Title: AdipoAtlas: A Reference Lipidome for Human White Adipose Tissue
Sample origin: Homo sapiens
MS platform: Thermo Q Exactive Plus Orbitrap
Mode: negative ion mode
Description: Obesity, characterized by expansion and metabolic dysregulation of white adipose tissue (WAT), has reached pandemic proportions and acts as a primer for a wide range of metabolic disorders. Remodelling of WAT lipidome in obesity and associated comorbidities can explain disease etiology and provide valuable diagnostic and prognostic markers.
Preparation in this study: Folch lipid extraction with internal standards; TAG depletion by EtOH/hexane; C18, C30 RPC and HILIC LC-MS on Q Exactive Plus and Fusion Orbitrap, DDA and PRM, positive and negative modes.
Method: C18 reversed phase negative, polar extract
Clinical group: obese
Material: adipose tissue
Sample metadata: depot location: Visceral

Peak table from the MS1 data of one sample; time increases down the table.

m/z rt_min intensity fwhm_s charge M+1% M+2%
634.890 22.95 7.9e4 104 - - -
502.849 22.95 5.5e4 79 - - -
323.909 22.95 4.5e4 88 - - -
104.021 22.98 5.5e4 86 - - -
1026.818 23.01 5.0e4 9 - - -
205.014 23.04 6.1e4 22 - - -
850.818 23.06 4.7e4 68 - - -
401.925 23.07 9.5e4 140 - - -
181.976 23.07 4.1e4 8 - - -
134.047 23.10 5.2e4 312 - - -
928.834 23.13 4.3e4 83 - - -
714.843 23.16 1.2e5 94 - - -
580.865 23.16 1.0e5 92 - - -
782.830 23.16 7.9e4 86 - - -
364.877 23.16 7.7e4 133 - - -
522.914 23.16 4.4e4 98 - - -
590.902 23.16 3.8e4 79 - - -
500.852 23.17 8.5e4 100 - - -
526.855 23.17 6.3e4 112 - - -
704.815 23.17 4.2e4 79 - - -
725.875 23.17 3.8e4 57 - - -
488.886 23.17 3.7e4 42 - - -
216.937 23.20 4.6e4 3 - - -
181.976 23.21 4.5e4 5 - - -
822.755 23.21 4.0e4 5 - - -
115.920 23.21 4.4e5 44 - - -
848.771 23.21 6.0e4 7 1 50 -
510.881 23.22 4.1e5 138 - - -
216.937 23.22 4.7e4 5 - - -
1309.916 23.22 3.7e4 24 - - -
366.874 23.24 5.3e4 94 - - -
716.839 23.24 4.1e4 54 - - -
137.024 23.25 9.8e4 353 - - -
672.859 23.25 8.3e4 94 - - -
589.901 23.29 9.6e4 104 - - -
216.937 23.32 4.0e4 2 - - -
702.877 23.33 5.2e4 89 - - -
656.885 23.34 4.2e5 123 - - -
724.872 23.35 2.3e5 94 - - -
112.983 23.35 5.6e4 5 - - -
181.976 23.37 4.0e4 6 - - -
636.827 23.39 6.2e4 56 - - -
165.979 23.42 2.3e5 120 - - -
112.983 23.47 6.3e4 9 - - -
181.976 23.56 3.9e4 8 - - -
158.978 23.57 1.1e6 11 - - -
1324.935 23.59 4.2e4 15 - - -
112.987 23.60 6.6e4 12 - - -
205.014 23.62 6.1e4 22 - - -
1323.931 23.63 6.0e4 16 - - -
181.976 23.77 3.6e4 4 - - -
1337.947 23.80 3.8e4 18 - - -
165.979 23.82 2.1e5 21 - - -
860.846 23.88 7.1e4 19 - - -
588.897 23.92 8.9e5 134 - - -
566.903 23.92 1.3e5 146 - - -
657.888 23.92 5.5e4 24 - - -
928.834 23.92 4.0e4 16 - - -
854.829 23.92 3.7e4 19 - - -
708.826 23.92 3.7e4 19 - - -
115.920 23.93 3.5e5 32 - - -
850.818 23.94 4.1e4 18 - - -
648.852 23.95 6.1e4 19 - - -
636.827 23.95 4.6e4 21 - - -
579.872 23.95 3.7e4 19 - - -
740.846 23.96 4.7e4 23 - - -
112.999 23.96 4.1e4 19 - - -
181.976 23.97 3.8e4 6 - - -
646.856 23.97 1.8e5 23 - - -
187.942 23.97 8.8e4 475 - - -
594.842 23.97 5.7e4 12 - - -
165.979 24.00 2.2e5 215 - - -
496.948 24.03 3.9e4 30 - - -
228.963 24.04 8.0e4 45 - - -
160.976 24.06 1.8e5 5 - - -
204.017 24.10 5.5e4 19 - - -
160.976 24.12 2.0e5 6 - - -
114.990 24.14 9.2e4 288 - - -
160.976 24.23 2.0e5 9 - - -
139.007 24.25 3.0e5 423 - - -
117.055 24.27 3.9e4 210 - - -
112.983 24.28 4.5e4 3 - - -
181.976 24.28 3.8e4 3 - - -
761.596 24.32 7.6e4 25 - - -
502.849 24.32 5.0e4 22 - - -
526.855 24.34 5.8e4 22 - - -
583.883 24.34 4.0e4 9 - - -
782.830 24.39 8.5e4 20 - - -
860.846 24.39 7.6e4 21 - - -
850.818 24.39 4.9e4 21 - - -
590.901 24.39 4.1e4 21 - - -
656.884 24.41 4.2e5 22 1 14 5
578.868 24.41 3.2e5 22 - - -
646.856 24.41 2.0e5 21 - - -
714.843 24.41 1.3e5 21 - - -
672.858 24.41 8.9e4 22 - - -
634.890 24.41 8.5e4 24 - - -
263.877 24.41 6.8e4 19 - - -
500.852 24.41 6.7e4 23 - - -
594.842 24.41 5.7e4 22 - - -
724.872 24.42 2.5e5 21 - - -
650.867 24.42 1.7e5 24 1 17 -
792.859 24.42 1.4e5 21 - - -
537.900 24.42 7.0e4 21 - - -
648.852 24.42 6.7e4 22 - - -
740.846 24.42 5.1e4 21 - - -
928.834 24.42 4.9e4 19 - - -
522.914 24.42 4.9e4 24 - - -
556.873 24.42 4.3e4 21 - - -
786.842 24.45 6.5e4 20 - - -
115.920 24.46 3.0e5 33 - - -
434.862 24.48 4.4e4 24 - - -
604.871 24.48 1.3e5 26 - - -
511.884 24.49 4.5e4 23 - - -
716.839 24.49 4.3e4 22 - - -
572.851 24.50 7.5e4 22 - - -
512.878 24.52 1.2e5 26 - - -
570.836 24.52 4.9e4 21 - - -
605.887 24.53 5.0e4 21 - - -
265.875 24.53 3.9e4 20 - - -
568.839 24.54 6.5e4 21 - - -
101.933 24.54 3.7e4 21 - - -
702.877 24.55 5.0e4 21 - - -
589.900 24.55 1.1e5 23 - - -
640.838 24.55 5.9e4 21 - - -
808.833 24.55 3.6e4 20 - - -
718.855 24.56 1.1e5 22 - - -
580.865 24.56 1.0e5 21 - - -
469.912 24.56 9.0e4 22 - - -
636.827 24.56 4.9e4 21 - - -
458.868 24.56 4.8e4 29 - - -
704.814 24.56 4.1e4 20 - - -
443.897 24.56 3.9e4 22 - - -
708.826 24.58 4.8e4 20 - - -
420.899 24.59 4.5e4 27 - - -
181.976 24.60 4.2e4 14 - - -
127.040 24.61 3.9e4 19 - - -
160.976 24.64 2.0e5 4 - - -
206.972 24.67 1.8e5 27 - - -
181.976 24.67 4.6e4 8 - - -
231.931 24.72 1.9e5 510 1 9 -
204.017 24.72 6.1e4 17 - - -
138.987 24.73 5.0e4 21 - - -
160.976 24.74 2.2e5 5 1 4 -
205.014 24.74 6.7e4 19 - - -
228.963 24.76 1.1e5 76 - - -
204.124 24.78 1.2e5 22 - - -
138.019 24.78 7.8e4 572 - - -
181.976 24.80 4.5e4 4 - - -
160.976 24.86 2.1e5 3 - - -
181.976 24.87 3.7e4 8 - - -
160.976 24.93 2.1e5 6 - - -
112.983 24.94 6.3e4 2 - - -
918.805 24.95 4.1e4 28 - - -
181.976 25.04 4.2e4 7 - - -
115.920 25.07 2.9e5 14 - - -
160.976 25.08 2.0e5 3 - - -
322.893 25.08 3.8e4 43 - - -
312.875 25.11 3.7e4 47 - - -
134.865 25.12 9.7e5 29 - - -
112.983 25.13 5.6e4 3 - - -
510.881 25.16 4.5e5 160 - - -
333.938 25.16 1.4e5 161 - - -
570.836 25.22 5.2e4 155 - - -
134.865 25.26 9.8e5 18 - - -
181.976 25.28 3.8e4 13 - - -
134.865 25.29 9.5e5 8 - - -
511.884 25.30 4.6e4 156 - - -
624.861 25.31 3.7e4 40 - - -
160.976 25.38 2.0e5 6 - - -
160.976 25.40 2.1e5 4 - - -
134.865 25.41 9.9e5 20 - - -
112.983 25.49 5.3e4 6 - - -
160.976 25.50 2.1e5 7 - - -
181.976 25.54 3.6e4 3 - - -
181.976 25.58 4.7e4 8 - - -
704.814 25.61 4.6e4 155 - - -
228.963 25.62 1.0e5 21 - - -
454.926 25.62 6.9e4 162 - - -
138.860 25.63 1.0e5 52 - - -
782.830 25.63 9.7e4 157 - - -
850.818 25.63 6.4e4 156 - - -
444.890 25.64 1.8e5 163 - - -
580.865 25.64 1.3e5 159 - - -
360.974 25.64 6.9e4 161 - - -
299.919 25.66 6.0e4 289 - - -
428.961 25.67 5.3e4 121 - - -
636.827 25.70 7.0e4 158 - - -
374.906 25.71 4.9e5 165 - - -
568.839 25.71 8.4e4 156 - - -
488.886 25.71 5.9e4 97 - - -
186.981 25.71 5.7e4 284 - - -
434.862 25.71 5.5e4 153 - - -
160.976 25.76 2.1e5 8 - - -
181.976 25.76 4.5e4 7 - - -
115.920 25.77 3.0e5 38 - - -
390.880 25.77 4.1e4 28 - - -
240.928 25.79 2.0e5 199 - - -
458.868 25.79 6.0e4 89 - - -
376.903 25.82 1.7e5 165 - - -
442.893 25.82 5.0e5 163 - - -
385.938 25.82 1.6e5 201 - - -
298.887 25.82 8.7e4 160 - - -
526.855 25.83 7.4e4 155 - - -
662.829 25.83 4.6e4 71 - - -
594.842 25.88 7.1e4 157 - - -
443.897 25.88 4.2e4 127 1 34 -
307.922 25.89 4.7e4 161 - - -
228.963 25.91 1.2e5 29 - - -
459.884 25.92 3.8e4 122 - - -
160.976 25.94 2.1e5 9 - - -
646.856 25.95 2.3e5 159 - - -
292.986 25.95 6.5e4 155 - - -
112.987 25.99 6.9e4 11 - - -
160.976 26.01 2.1e5 4 - - -
238.931 26.06 6.1e5 353 - - -
115.920 26.06 2.9e5 66 - - -
160.976 26.06 2.1e5 3 - - -
500.852 26.06 9.2e4 157 - - -
134.865 26.08 1.1e6 16 - - -
181.976 26.08 4.5e4 39 - - -
172.941 26.14 4.9e4 163 - - -
134.865 26.16 1.1e6 13 - - -
496.948 26.16 4.8e4 84 - - -
228.902 26.18 7.4e4 161 - - -
160.976 26.25 2.2e5 6 - - -
323.909 26.27 4.9e4 155 - - -
556.873 26.27 6.1e4 110 - - -
197.963 26.28 9.8e4 198 - - -
134.865 26.34 1.1e6 15 - - -
160.976 26.34 2.1e5 7 - - -
469.912 26.34 1.0e5 159 - - -
265.950 26.39 9.0e4 161 - - -
134.865 26.42 1.1e6 9 - - -
250.964 26.42 6.6e4 338 - - -
310.931 26.45 6.2e5 178 - - -
128.035 26.46 8.2e4 444 - - -
155.874 26.46 1.0e5 164 - - -
160.976 26.47 2.1e5 4 - - -
157.012 26.47 1.7e5 441 - - -
420.899 26.47 5.3e4 159 - - -
605.887 26.51 7.0e4 157 - - -
296.890 26.53 1.3e5 162 - - -
308.916 26.55 2.6e5 199 1 6 -
401.925 26.55 1.1e5 160 - - -
673.874 26.55 4.1e4 134 - - -
537.860 26.55 3.7e4 83 - - -
181.976 26.57 4.2e4 11 - - -
716.839 26.59 4.9e4 151 - - -
146.966 26.62 9.5e4 123 - - -
502.849 26.62 5.7e4 158 - - -
366.874 26.64 5.2e4 159 - - -
244.888 26.66 3.7e4 100 - - -
104.954 26.72 2.3e5 355 - - -
157.872 26.73 4.7e4 54 - - -
170.944 26.76 1.3e5 350 - - -
432.864 26.76 8.6e4 159 - - -
364.877 26.76 8.3e4 157 - - -
181.976 26.79 4.7e4 15 - - -
230.899 26.80 5.1e4 156 - - -
160.976 26.81 2.3e5 17 - - -
648.852 26.81 8.1e4 156 - - -
306.919 26.82 7.7e5 199 - - -
160.976 26.87 2.1e5 5 - - -
527.871 26.87 4.2e4 86 - - -
121.913 26.87 4.0e4 21 - - -
638.824 26.91 3.9e4 38 - - -
334.897 26.93 3.8e4 23 - - -
181.976 26.94 5.2e4 16 - - -
139.007 26.95 3.2e5 138 - - -
642.835 26.96 4.6e4 15 - - -
395.908 26.97 4.7e4 71 - - -
226.963 26.97 4.3e4 70 - - -
531.883 26.98 3.7e4 49 - - -
112.983 27.00 5.6e4 6 - - -
160.976 27.04 2.3e5 7 - - -
157.872 27.10 3.8e4 32 - - -
112.983 27.12 4.9e4 3 - - -
115.920 27.15 2.7e5 10 - - -
263.877 27.18 1.0e5 158 - - -
160.976 27.21 2.2e5 10 - - -
181.976 27.22 4.7e4 21 - - -
438.874 27.27 4.8e4 78 - - -
115.920 27.29 2.7e5 20 - - -
205.014 27.32 4.4e4 27 - - -
160.976 27.34 2.2e5 6 - - -
310.931 27.40 7.5e5 57 - - -
160.976 27.41 2.3e5 4 - - -
354.909 27.41 6.1e4 158 - - -
396.891 27.42 4.4e4 117 - - -
578.868 27.42 3.9e5 159 1 11 -
792.859 27.42 1.9e5 12 - - -
512.878 27.42 1.7e5 158 - - -
504.864 27.42 1.7e5 117 - - -
714.843 27.42 1.6e5 157 1 15 -
640.838 27.42 1.1e5 97 - - -
402.884 27.42 9.9e4 74 - - -
537.900 27.42 9.1e4 158 - - -
776.813 27.42 6.4e4 32 - - -
506.861 27.42 6.0e4 91 - - -
265.875 27.42 5.4e4 124 - - -
113.024 27.42 4.0e4 12 - - -
784.828 27.42 3.7e4 13 - - -
656.884 27.43 5.3e5 160 1 12 -
129.975 27.43 4.1e5 200 - - -
724.872 27.43 2.7e5 160 1 16 -
436.876 27.43 1.5e5 125 - - -
572.851 27.43 1.4e5 114 - - -
860.847 27.43 1.0e5 8 1 15 -
702.877 27.43 9.2e4 7 - - -
583.884 27.43 7.7e4 13 - - -
651.871 27.43 6.9e4 8 - - -
844.800 27.43 5.3e4 6 - - -
928.834 27.43 5.2e4 8 - - -
866.804 27.43 4.6e4 5 - - -
469.872 27.43 4.2e4 121 - - -
718.855 27.44 2.4e5 31 1 17 -
386.939 27.44 6.5e4 165 - - -
662.842 27.44 5.9e4 7 1 34 -
708.825 27.45 7.1e4 110 - - -
574.848 27.45 5.1e4 77 - - -
406.880 27.45 4.2e4 24 - - -
870.803 27.45 3.9e4 5 - - -
996.821 27.45 3.7e4 6 - - -
536.884 27.46 2.3e5 160 1 11 8
786.842 27.46 1.5e5 29 1 23 -
401.885 27.46 7.0e4 147 - - -
379.930 27.46 4.7e4 8 - - -
265.875 27.46 4.4e4 4 - - -
730.830 27.46 3.7e4 8 - - -
514.893 27.47 9.0e5 94 1 11 4
468.896 27.47 2.2e5 164 1 10 -
566.902 27.47 2.1e5 161 1 22 17
604.871 27.47 1.8e5 160 1 14 -
332.922 27.47 1.5e5 219 - - -
458.879 27.47 1.2e5 72 - - -
672.858 27.47 1.0e5 128 - - -
854.829 27.47 9.9e4 7 1 23 -
740.846 27.47 7.0e4 10 - - -
174.951 27.47 6.2e4 17 - - -
808.833 27.47 5.0e4 22 - - -
990.804 27.47 3.8e4 7 - - -
582.880 27.48 7.0e5 77 - - -
650.867 27.48 3.9e5 77 - - -
498.915 27.48 2.6e5 157 1 18 14
400.909 27.48 1.5e5 201 - - -
390.891 27.48 1.4e5 33 - - -
634.890 27.48 1.4e5 158 1 24 -
333.898 27.48 1.0e5 220 - - -
734.829 27.48 7.0e4 6 - - -
264.934 27.48 6.8e4 8 - - -
922.817 27.48 5.4e4 7 - - -
335.896 27.48 4.6e4 70 - - -
764.848 27.48 4.1e4 5 - - -
770.865 27.48 3.9e4 7 - - -
430.928 27.48 3.3e5 125 1 15 22
526.866 27.48 1.1e5 7 - - -
594.854 27.48 8.0e4 7 - - -
128.959 27.48 7.6e4 5 - - -
404.881 27.48 5.3e4 70 - - -
802.816 27.48 5.1e4 5 - - -
361.776 27.48 4.3e4 4 - - -
356.887 27.48 3.8e4 5 - - -
288.900 27.48 3.7e4 33 - - -
294.953 27.49 1.1e6 7 1 15 14
159.979 27.49 4.9e5 5 1 12 -
114.988 27.49 3.4e5 6 1 11 17
130.983 27.49 2.8e5 6 1 14 15
254.917 27.49 2.4e5 13 - - -
227.967 27.49 2.1e5 7 1 21 -
322.904 27.49 2.1e5 31 - - -
598.854 27.49 1.6e5 5 - - -
352.912 27.49 1.4e5 157 - - -
628.873 27.49 1.2e5 5 - - -
164.947 27.49 1.0e5 5 - - -
666.841 27.49 9.9e4 6 - - -
792.800 27.49 5.8e4 3 - - -
368.897 27.49 5.0e4 3 - - -
476.921 27.49 4.6e4 4 - - -
175.968 27.49 4.3e4 7 - - -
172.023 27.49 4.2e4 6 - - -
243.956 27.49 3.8e4 11 - - -
928.774 27.49 3.7e4 6 - - -
446.905 27.50 9.6e5 85 1 9 3
138.860 27.50 3.2e5 6 - - -
186.929 27.50 2.5e5 6 - - -
368.889 27.50 1.8e5 127 - - -
530.867 27.50 1.5e5 6 - - -
520.849 27.50 1.2e5 3 - - -
588.837 27.50 1.1e5 3 - - -
394.892 27.50 1.0e5 5 - - -
780.825 27.50 9.2e4 4 - - -
216.937 27.50 9.2e4 71 - - -
408.933 27.50 8.7e4 3 - - -
696.860 27.50 8.5e4 5 - - -
656.824 27.50 7.5e4 4 - - -
284.924 27.50 6.8e4 156 - - -
370.886 27.50 6.0e4 98 - - -
724.812 27.50 5.8e4 4 - - -
848.812 27.50 5.6e4 4 - - -
